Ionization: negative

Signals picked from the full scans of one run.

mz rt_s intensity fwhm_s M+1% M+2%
190.887 242 1.2e1 9 - -
102.933 242 9.1e0 6 - -
218.828 243 1.1e1 8 - -
308.781 246 1.7e1 8 - -
841.112 246 1.3e1 8 - -
240.873 246 1.1e1 11 - -
305.787 247 1.6e1 6 - -
115.922 249 8.1e0 11 - -
217.834 250 1.2e1 5 - -
822.126 250 1.1e1 6 - -
186.889 250 8.1e0 10 - -
611.157 255 1.1e1 4 - -
142.900 262 1.4e1 13 - -
306.793 264 1.7e1 12 - -
188.889 265 1.2e1 10 - -
186.889 265 8.0e0 8 - -
429.806 266 1.1e1 9 - -
300.794 267 1.4e1 9 - -
184.894 267 8.7e0 11 - -
115.922 268 1.2e1 13 - -
298.802 268 1.0e1 10 - -
145.902 270 1.4e1 5 - -
217.831 270 8.1e0 9 - -
148.907 271 1.5e1 11 - -
959.344 274 8.1e0 8 - -
220.831 283 1.2e1 7 - -
247.940 284 1.4e1 26 - -
303.787 285 1.2e1 10 - -
344.860 286 1.2e1 6 - -
188.886 287 1.1e1 13 - -
189.894 287 8.1e0 7 - -
115.922 289 1.6e1 28 - -
619.094 291 1.5e1 8 - -
307.789 291 1.3e1 14 - -
805.309 291 7.2e0 10 - -
624.150 292 9.2e0 5 - -
306.783 294 1.5e1 9 - -
537.336 294 1.3e1 6 - -
270.870 294 1.1e1 6 - -
587.913 294 8.1e0 6 - -
220.831 295 1.7e1 8 - -
609.155 295 1.0e1 9 - -
623.170 297 1.7e1 10 - -
117.932 297 7.1e0 7 - -
142.901 298 1.7e1 6 - -
623.180 298 1.6e1 10 - -
189.888 298 1.1e1 9 - -
192.892 298 9.1e0 16 - -
308.782 300 1.6e1 8 - -
845.241 300 1.0e1 6 - -
1116.333 301 1.7e1 8 - -
103.917 301 4.6e0 9 - -
102.950 302 1.1e1 6 - -
429.806 302 1.0e1 8 - -
494.774 302 6.1e0 7 - -
593.164 303 1.6e1 8 - -
216.832 303 1.4e1 7 - -
299.788 303 8.1e0 8 - -
299.186 305 1.8e1 9 - -
188.886 305 1.2e1 10 - -
271.155 305 1.0e1 7 - -
914.348 305 6.1e0 9 - -
307.796 306 1.7e1 7 - -
517.100 306 1.4e1 6 - -
222.838 306 8.2e0 8 - -
187.890 307 1.5e1 8 - -
401.811 307 1.1e1 5 - -
310.793 308 9.1e0 8 - -
184.890 309 1.0e1 9 - -
811.261 310 8.1e0 6 - -
308.785 311 1.5e1 19 - -
142.901 311 1.3e1 9 - -
418.795 311 6.1e0 5 - -
115.920 312 1.3e1 12 - -
305.787 314 1.6e1 10 - -
537.334 315 1.4e1 4 - -
117.932 316 8.1e0 18 - -
1075.372 316 5.1e0 8 - -
102.933 317 9.1e0 8 - -
214.834 317 6.1e0 8 - -
623.135 318 9.4e0 10 - -
262.812 318 6.1e0 9 - -
307.789 319 1.2e1 12 - -
102.951 319 9.3e0 10 - -
270.868 320 1.1e1 18 - -
184.893 321 1.1e1 24 - -
457.796 321 7.1e0 4 - -
542.731 322 1.0e1 9 - -
259.827 322 9.4e0 7 - -
310.777 323 1.3e1 10 - -
100.929 323 6.1e0 6 - -
190.890 324 1.8e1 20 - -
344.860 324 9.1e0 9 - -
238.871 324 6.5e0 14 - -
760.304 325 6.1e0 8 - -
146.940 329 1.4e1 4 - -
759.250 330 9.1e0 10 - -
190.887 331 1.6e1 26 - -
240.873 331 1.1e1 13 - -
431.110 331 6.1e0 10 - -
